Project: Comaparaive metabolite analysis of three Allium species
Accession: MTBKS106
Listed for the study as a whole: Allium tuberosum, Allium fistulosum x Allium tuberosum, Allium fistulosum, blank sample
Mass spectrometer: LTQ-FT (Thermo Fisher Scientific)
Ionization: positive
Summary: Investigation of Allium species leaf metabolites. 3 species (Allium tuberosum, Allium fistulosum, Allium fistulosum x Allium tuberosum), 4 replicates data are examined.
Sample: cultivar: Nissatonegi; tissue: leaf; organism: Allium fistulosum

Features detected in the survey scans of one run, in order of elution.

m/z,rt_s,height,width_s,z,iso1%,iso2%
470.358,2866,2.1e4,13,-,-,-
464.125,2866,2.0e4,45,-,-,-
810.374,2868,2.5e4,17,-,-,-
540.605,2868,2.1e4,22,-,-,-
810.468,2868,9.5e3,15,-,-,-
610.296,2870,4.0e4,39,-,-,-
618.423,2870,1.1e4,15,-,-,-
892.235,2870,1.0e4,13,-,-,-
371.102,2872,3.6e4,163,1,35,-
555.167,2872,1.2e4,18,-,-,-
463.125,2874,8.0e4,40,-,-,-
628.184,2874,3.0e4,42,-,-,-
811.906,2874,2.0e4,18,-,-,-
817.213,2874,1.5e4,85,-,-,-
702.230,2875,2.0e4,22,-,-,-
482.155,2877,2.0e4,18,-,-,-
540.147,2877,1.7e4,40,-,-,-
389.112,2879,3.4e4,13,1,40,-
1495.654,2879,1.5e4,15,-,-,-
601.427,2881,5.1e4,13,1,58,-
618.430,2881,3.5e4,15,-,-,-
583.416,2881,2.7e4,7,-,-,-
570.829,2881,1.9e4,53,-,-,-
628.207,2881,1.8e4,26,-,-,-
540.940,2881,1.6e4,17,-,-,-
1102.669,2881,1.5e4,24,-,-,-
601.417,2881,1.4e4,11,-,-,-
271.556,2881,1.4e4,11,-,-,-
611.181,2881,1.1e4,44,-,-,-
236.178,2881,9.4e3,51,-,-,-
595.156,2883,2.0e4,17,-,-,-
1140.621,2883,1.5e4,62,-,-,-
378.029,2886,4.1e4,27,-,-,-
464.124,2886,2.5e4,13,-,-,-
249.206,2886,2.4e4,63,-,-,-
445.121,2886,1.8e4,42,-,-,-
465.121,2886,1.7e4,42,-,-,-
539.148,2888,6.0e4,461,-,-,-
1118.690,2888,1.0e4,13,-,-,-
540.940,2890,2.0e4,53,-,-,-
279.159,2890,1.7e4,16,-,-,-
482.155,2890,1.7e4,33,-,-,-
1124.723,2890,1.5e4,15,-,-,-
520.145,2890,1.2e4,22,-,-,-
553.263,2892,2.5e4,68,-,-,-
467.125,2892,1.4e4,13,-,-,-
779.232,2892,1.2e4,20,-,-,-
569.192,2894,1.8e4,19,-,-,-
941.287,2894,1.4e4,26,-,-,-
1139.694,2894,1.4e4,44,1,85,-
556.157,2894,1.3e4,15,-,-,-
1141.626,2894,1.1e4,16,-,-,-
613.156,2895,1.1e4,19,-,-,-
1103.672,2895,1.0e4,13,-,-,-
371.102,2897,3.6e4,10,1,36,-
463.143,2897,2.4e4,301,-,-,-
642.200,2897,1.1e4,37,-,-,-
463.125,2899,8.4e4,59,-,-,-
378.029,2899,4.2e4,15,-,-,-
537.159,2899,2.9e4,28,-,-,-
389.112,2899,2.6e4,35,-,-,-
947.203,2899,1.7e4,15,-,-,-
776.220,2899,1.2e4,11,-,-,-
610.245,2899,1.1e4,42,-,-,-
537.142,2901,5.6e4,136,1,31,-
311.995,2901,1.7e4,22,-,-,-
371.156,2901,1.5e4,50,-,-,-
816.217,2901,1.4e4,9,-,-,-
681.591,2903,1.5e4,11,-,-,-
811.406,2905,4.0e4,24,-,-,-
381.036,2907,5.4e4,39,-,-,-
967.299,2907,1.6e4,19,-,-,-
537.167,2907,1.6e4,26,-,-,-
810.860,2907,1.4e4,15,-,-,-
667.166,2909,1.9e4,51,-,-,-
702.230,2910,1.4e4,20,-,-,-
327.272,2910,1.2e4,24,-,-,-
651.412,2912,3.5e4,25,-,-,-
553.597,2912,2.0e4,74,-,-,-
817.215,2912,1.2e4,20,-,-,-
520.139,2914,3.7e4,204,-,-,-
686.450,2914,3.4e4,25,-,-,-
613.176,2914,1.5e4,44,-,-,-
378.029,2916,4.2e4,27,-,-,-
1123.753,2916,1.4e4,122,-,-,-
480.150,2916,1.0e4,11,-,-,-
772.479,2918,2.7e4,13,-,-,-
614.166,2918,1.4e4,61,-,-,-
470.358,2922,2.1e4,90,-,-,-
601.427,2922,1.7e4,31,-,-,-
309.998,2923,4.2e4,75,-,-,-
380.037,2923,2.6e4,16,-,-,-
519.132,2923,2.3e4,107,-,-,-
555.168,2923,1.7e4,16,-,-,-
466.132,2923,1.6e4,24,-,-,-
628.216,2925,1.1e4,12,-,-,-
702.201,2927,2.7e4,29,-,-,-
652.416,2927,1.9e4,20,-,-,-
716.216,2927,1.3e4,13,-,-,-
480.151,2927,1.1e4,15,-,-,-
